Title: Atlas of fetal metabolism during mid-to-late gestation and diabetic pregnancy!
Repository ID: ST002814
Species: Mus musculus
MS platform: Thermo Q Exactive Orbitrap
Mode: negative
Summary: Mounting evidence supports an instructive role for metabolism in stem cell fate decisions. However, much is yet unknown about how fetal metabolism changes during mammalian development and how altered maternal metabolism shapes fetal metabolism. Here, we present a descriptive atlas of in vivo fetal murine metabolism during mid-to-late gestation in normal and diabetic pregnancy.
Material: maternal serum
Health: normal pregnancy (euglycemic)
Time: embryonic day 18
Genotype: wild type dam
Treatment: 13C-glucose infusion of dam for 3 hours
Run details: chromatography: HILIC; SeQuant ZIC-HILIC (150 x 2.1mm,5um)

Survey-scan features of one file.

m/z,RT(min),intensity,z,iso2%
183.030,18.31,3.8e4,-,-
370.851,18.31,2.4e4,-,-
171.959,18.31,1.4e4,-,-
185.028,18.31,1.3e4,-,-
330.858,18.37,1.8e4,-,-
228.931,18.43,1.1e5,-,-
200.956,18.43,6.1e4,-,-
224.915,18.43,1.9e4,-,-
182.897,18.49,6.7e4,-,-
536.781,18.49,1.2e4,-,-
182.996,18.55,2.4e4,-,-
260.923,18.67,1.6e4,-,-
288.886,18.67,1.3e4,-,-
342.871,18.67,1.1e4,-,-
116.927,18.73,3.3e5,-,-
194.904,18.73,1.6e5,-,-
117.927,18.73,3.1e4,-,-
195.904,18.73,2.7e4,-,-
272.882,18.73,1.4e4,-,-
118.007,18.73,1.2e4,-,-
182.955,18.79,7.5e4,-,-
300.903,18.79,1.3e4,-,-
183.027,18.85,6.5e4,-,-
166.050,18.85,2.3e4,-,-
182.938,18.91,6.5e4,-,-
94.970,18.91,1.3e4,-,-
182.945,18.97,2.5e4,-,-
182.978,18.97,2.4e4,-,-
189.957,18.97,1.5e4,-,-
158.942,19.09,2.4e4,-,-
276.900,19.09,2.1e4,-,-
182.981,19.09,1.8e4,-,-
136.961,19.09,1.1e4,-,-
300.916,19.15,1.3e4,-,-
376.859,19.21,3.1e4,-,-
352.893,19.21,1.4e4,-,-
296.881,19.33,1.5e4,-,-
272.882,19.33,1.4e4,-,-
94.969,19.39,1.6e4,-,-
436.824,19.39,1.1e4,-,-
